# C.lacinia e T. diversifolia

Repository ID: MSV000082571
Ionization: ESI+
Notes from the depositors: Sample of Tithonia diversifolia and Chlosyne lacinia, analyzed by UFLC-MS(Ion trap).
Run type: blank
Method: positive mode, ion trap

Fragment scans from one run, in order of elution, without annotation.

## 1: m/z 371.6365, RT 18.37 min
129.163 100
147.178 50
241.303 18
259.281 27
354.211 4

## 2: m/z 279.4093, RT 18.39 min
149.123 97
159.209 4
201.146 16
205.168 33
219.150 100
223.092 9
243.130 6
261.185 14

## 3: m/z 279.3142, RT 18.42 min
149.096 59
199.211 3
201.190 11
205.110 31
219.151 100
223.180 6
238.022 4
261.164 4

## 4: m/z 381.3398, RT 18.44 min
169.159 21
187.194 23
197.222 29
199.193 20
201.162 20
215.177 74
225.164 28
243.195 92
261.197 100
275.178 64

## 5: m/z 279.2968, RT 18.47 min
149.110 54
167.117 7
187.210 4
191.148 6
201.123 9
205.113 36
205.217 5
219.112 100
261.152 4

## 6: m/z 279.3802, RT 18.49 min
149.158 49
175.179 3
200.941 4
201.217 13
205.148 27
219.107 100
223.273 4
251.148 4

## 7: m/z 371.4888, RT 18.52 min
129.168 100
143.078 4
147.141 70
163.211 4
241.179 15
259.241 29
355.166 7

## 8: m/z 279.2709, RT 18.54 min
149.116 70
167.175 4
187.170 8
197.085 4
201.089 15
205.133 30
219.126 100
243.145 3
261.220 8

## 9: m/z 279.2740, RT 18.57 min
149.087 55
185.148 3
201.032 8
204.870 11
205.169 29
219.120 100
223.211 7
242.804 3
243.189 4
261.180 13

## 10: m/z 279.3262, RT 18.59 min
149.138 70
201.210 10
205.090 31
215.195 5
219.141 100
242.304 3
261.225 7

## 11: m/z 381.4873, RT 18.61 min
163.173 23
181.217 41
187.166 24
197.191 41
199.221 27
215.207 77
225.162 57
243.197 89
261.157 100
275.213 33

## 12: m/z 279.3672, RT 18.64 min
149.115 78
201.096 12
205.109 36
219.135 100
261.200 4

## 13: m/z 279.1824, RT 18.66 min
149.126 81
187.117 4
197.218 5
201.189 19
205.135 57
215.147 8
219.125 100
233.179 7
243.305 6
261.023 5

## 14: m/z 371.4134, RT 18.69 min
147.121 100
147.882 7
229.273 4
241.235 49
259.234 70
282.237 6
342.945 4
353.273 5
354.954 7
355.222 4

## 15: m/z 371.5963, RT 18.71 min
129.162 100
147.180 66
241.218 22
259.250 27
268.325 5
354.285 5

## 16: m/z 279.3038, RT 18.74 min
149.137 63
167.038 4
201.126 10
205.146 24
215.242 4
219.157 100
221.023 6
237.961 5
243.154 3

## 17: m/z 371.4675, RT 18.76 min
147.186 100
240.981 18
241.253 50
259.282 86
265.267 6
268.249 10
286.929 8
301.148 6
314.335 5
355.189 19

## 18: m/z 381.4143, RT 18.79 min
181.200 31
197.145 24
199.208 26
201.152 15
215.139 62
225.194 33
243.160 100
261.178 64
275.197 35
293.179 20

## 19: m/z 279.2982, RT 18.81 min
149.156 92
201.110 36
204.148 3
205.071 29
209.242 10
217.185 5
219.147 100
243.144 7

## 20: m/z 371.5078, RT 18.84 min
114.086 3
131.129 4
147.156 100
162.148 3
223.242 4
241.217 33
259.244 56
355.013 3
355.279 3

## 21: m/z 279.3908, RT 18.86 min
149.151 89
167.023 9
201.133 23
205.107 37
215.128 7
219.137 100
225.211 4
235.211 5
237.242 6
261.201 18

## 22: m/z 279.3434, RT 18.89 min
149.124 69
166.993 3
185.148 3
201.098 20
205.155 21
217.148 3
219.142 100
220.117 3
261.194 7

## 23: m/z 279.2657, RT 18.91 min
149.094 70
201.118 29
205.100 39
215.233 4
219.157 100
223.148 7
233.204 7
234.054 3
243.213 5
261.189 4

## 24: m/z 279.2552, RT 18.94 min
149.139 72
201.159 31
205.072 30
205.209 4
219.140 100
246.212 4
261.281 6

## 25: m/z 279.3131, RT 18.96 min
149.128 39
201.160 22
205.122 8
219.116 100
261.180 4

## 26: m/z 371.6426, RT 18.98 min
147.155 100
240.273 4
241.171 14
249.148 3
259.213 62
265.242 4
289.242 4
329.900 7
335.273 4
355.159 8

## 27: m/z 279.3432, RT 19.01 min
149.114 76
167.148 6
201.116 15
205.137 24
219.168 100
220.961 4
243.084 4
261.237 11

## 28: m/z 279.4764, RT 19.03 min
149.119 42
187.210 5
201.149 23
205.141 30
219.104 100
233.151 3
261.249 7

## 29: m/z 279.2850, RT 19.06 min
149.100 78
187.086 4
191.027 5
201.186 17
205.103 45
215.117 5
219.164 100
261.210 10

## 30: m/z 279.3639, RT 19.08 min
149.136 64
167.160 7
201.089 21
205.138 33
219.141 100
243.237 4
261.252 7
